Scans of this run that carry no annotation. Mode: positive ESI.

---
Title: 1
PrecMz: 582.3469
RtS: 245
mz_values: [147.0823, 148.0809, 155.0727, 166.0897, 183.1434, 198.1327, 200.1406, 209.1425, 211.1491, 215.0698, 226.1143, 227.1136, 228.1018, 229.1507, 230.1119, 230.1606, 244.1254, 245.1253, 263.1653, 274.1270, 274.1606, 302.1377, 310.2088, 397.2018, 399.1987, 423.2915, 470.2638, 485.2775]
intensity_values: [29, 11, 17, 12, 13, 15, 19, 16, 19, 11, 21, 14, 11, 34, 17, 13, 100, 44, 13, 19, 15, 18, 15, 15, 14, 12, 13, 14]

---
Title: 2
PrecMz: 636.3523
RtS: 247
mz_values: [116.0710, 120.0841, 166.0884, 171.1471, 183.1437, 199.1053, 199.1431, 214.1070, 227.1014, 229.1543, 235.1479, 245.1144, 245.1249, 265.1532, 302.1459, 319.1871, 326.1709, 326.2049, 342.1720, 355.1998, 391.7175, 405.7144, 427.2746, 455.2653, 491.2551, 512.2123, 583.3268, 584.3228]
intensity_values: [15, 17, 65, 19, 13, 14, 44, 12, 49, 35, 13, 12, 13, 16, 17, 12, 26, 15, 13, 13, 13, 15, 23, 17, 17, 12, 100, 39]

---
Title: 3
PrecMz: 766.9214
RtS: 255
mz_values: [169.1335, 199.0960, 227.1016, 228.1387, 229.1573, 296.1909, 310.1397, 342.1788, 344.1852, 345.1645, 345.1986, 381.2200, 409.2131, 410.2089, 455.2708, 472.2872, 480.2935, 508.2742, 509.2851, 511.3133, 580.3690, 583.3300, 584.3274, 607.3220, 607.3598, 608.3612, 682.3583, 682.4015]
intensity_values: [25, 9, 23, 10, 13, 11, 24, 12, 72, 10, 16, 28, 45, 27, 14, 13, 24, 100, 27, 10, 9, 71, 34, 24, 33, 9, 11, 11]

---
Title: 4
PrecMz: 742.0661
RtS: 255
mz_values: [141.0970, 155.1216, 183.1142, 197.1173, 200.1419, 201.1541, 227.1093, 228.1374, 322.1783, 342.1863, 344.1947, 439.7282, 474.7269, 474.7537, 493.2862, 583.3204, 610.2816, 628.0322, 633.3259, 633.6698, 660.6809, 666.0132, 666.3395, 666.6769, 667.0129, 667.3637, 668.3562, 696.7444]
intensity_values: [11, 19, 13, 11, 100, 13, 20, 39, 9, 9, 12, 9, 16, 18, 9, 12, 10, 9, 11, 16, 11, 80, 81, 34, 20, 14, 19, 9]

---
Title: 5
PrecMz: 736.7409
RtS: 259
mz_values: [195.1102, 197.1261, 200.1411, 201.1400, 227.1065, 228.1439, 229.1317, 242.1424, 245.1108, 245.1339, 247.1319, 308.2000, 344.1832, 345.1950, 348.2362, 368.7057, 425.2065, 447.2877, 474.7410, 475.2481, 531.8224, 537.3069, 538.3359, 583.3219, 619.3475, 666.0312, 694.9421, 726.9211]
intensity_values: [44, 29, 94, 24, 45, 34, 71, 24, 31, 33, 24, 42, 100, 36, 30, 27, 26, 30, 57, 57, 28, 31, 38, 90, 22, 28, 26, 24]

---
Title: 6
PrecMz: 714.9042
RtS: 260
mz_values: [167.1126, 200.1310, 209.0808, 229.1572, 286.1679, 351.1899, 360.2183, 379.7067, 383.2213, 389.1833, 397.2639, 440.2847, 441.2467, 458.2198, 459.0903, 472.3297, 530.2983, 583.3355, 584.8185, 593.3924, 602.8055, 604.2949, 614.6854, 626.7509, 639.3920, 689.4073, 695.9917, 704.8663]
intensity_values: [21, 29, 19, 100, 35, 17, 22, 20, 98, 22, 17, 17, 24, 17, 17, 17, 18, 20, 20, 17, 23, 22, 17, 17, 31, 20, 20, 19]

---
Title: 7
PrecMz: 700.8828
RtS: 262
mz_values: [127.0866, 155.0807, 183.1439, 211.1356, 213.1464, 229.1567, 245.1067, 252.1499, 254.1350, 274.1357, 286.1763, 302.1357, 310.2170, 311.1949, 383.2280, 384.2364, 399.1890, 408.1870, 437.2011, 470.4131, 583.3249, 611.3475, 624.2085, 627.6808, 628.3260, 644.0221, 666.0125, 689.3957]
intensity_values: [18, 53, 25, 38, 18, 71, 23, 19, 23, 21, 43, 24, 21, 23, 100, 17, 25, 25, 32, 21, 20, 27, 22, 18, 20, 28, 18, 20]

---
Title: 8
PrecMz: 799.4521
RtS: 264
mz_values: [110.0673, 211.1389, 215.1348, 226.1174, 227.1032, 229.1626, 233.1249, 296.1976, 310.2078, 344.1847, 345.1814, 360.1928, 361.1791, 379.2372, 390.2250, 409.2774, 428.2564, 462.2677, 473.2937, 486.7610, 519.3085, 536.2512, 572.3336, 583.3473, 671.4170, 672.3931, 672.4315, 672.6412]
intensity_values: [17, 43, 20, 20, 35, 16, 27, 22, 35, 69, 21, 100, 25, 18, 21, 21, 19, 16, 20, 27, 18, 19, 40, 28, 52, 18, 19, 19]

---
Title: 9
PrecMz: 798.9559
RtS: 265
mz_values: [148.0646, 148.1042, 211.1423, 223.1222, 227.0997, 229.1565, 263.1399, 344.1631, 344.2028, 360.1874, 383.2396, 392.1608, 451.7242, 508.2505, 508.3671, 516.7910, 516.8290, 519.2804, 527.3044, 554.3322, 580.7295, 583.3365, 646.2819, 671.3893, 671.4280, 693.9595, 709.9143, 714.9429]
intensity_values: [20, 32, 35, 20, 22, 35, 20, 26, 24, 100, 26, 21, 20, 19, 19, 22, 22, 23, 19, 25, 24, 23, 20, 31, 19, 21, 26, 20]

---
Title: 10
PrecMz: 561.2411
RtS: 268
mz_values: [110.0689, 183.1518, 197.1228, 203.1018, 217.1129, 227.1033, 229.1181, 229.1463, 255.1440, 264.1328, 269.1345, 287.3591, 312.0739, 340.1380, 360.1850, 361.6606, 373.1641, 375.9382, 395.2471, 403.7054, 430.1774, 456.9713, 469.2689, 503.7045, 509.2394, 535.9916, 559.2731, 561.2424]
intensity_values: [15, 18, 16, 21, 16, 27, 15, 19, 18, 16, 15, 16, 19, 18, 20, 16, 15, 16, 16, 15, 24, 16, 15, 17, 17, 20, 20, 100]

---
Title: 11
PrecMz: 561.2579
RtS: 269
mz_values: [115.9625, 141.1038, 155.0775, 168.1394, 171.1286, 188.0697, 203.1155, 217.1407, 229.1484, 263.1276, 287.0612, 294.1881, 306.1697, 326.1784, 344.1689, 360.1965, 366.0138, 394.1966, 397.1950, 409.1967, 428.3740, 430.1906, 434.9091, 441.2282, 441.6802, 482.2221, 504.7350, 507.1953]
intensity_values: [40, 77, 67, 68, 45, 39, 52, 66, 100, 70, 41, 39, 55, 52, 56, 47, 47, 42, 50, 38, 43, 45, 43, 46, 39, 57, 48, 52]

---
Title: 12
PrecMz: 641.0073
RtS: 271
mz_values: [133.0998, 136.0688, 151.0479, 211.1234, 228.1123, 229.1507, 230.1559, 238.8447, 247.0929, 253.1554, 294.1471, 300.0455, 312.1990, 340.1064, 342.2451, 359.2557, 380.1597, 380.2114, 382.2080, 459.2134, 462.1577, 559.3584, 601.9982, 609.8961, 614.2157, 626.3859, 635.0671, 641.0167]
intensity_values: [64, 64, 71, 55, 52, 53, 62, 61, 73, 68, 74, 59, 52, 52, 54, 64, 64, 53, 79, 52, 68, 53, 73, 58, 56, 56, 100, 67]

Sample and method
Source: Vibrio mediterranei
MS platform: maXis
Material: bacterial culture
Treatment: monoculture
Method: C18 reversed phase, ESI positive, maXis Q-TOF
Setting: 20 °C
Title: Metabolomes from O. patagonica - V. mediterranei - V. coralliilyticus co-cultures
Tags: Coral, vibrio, Coral bleaching
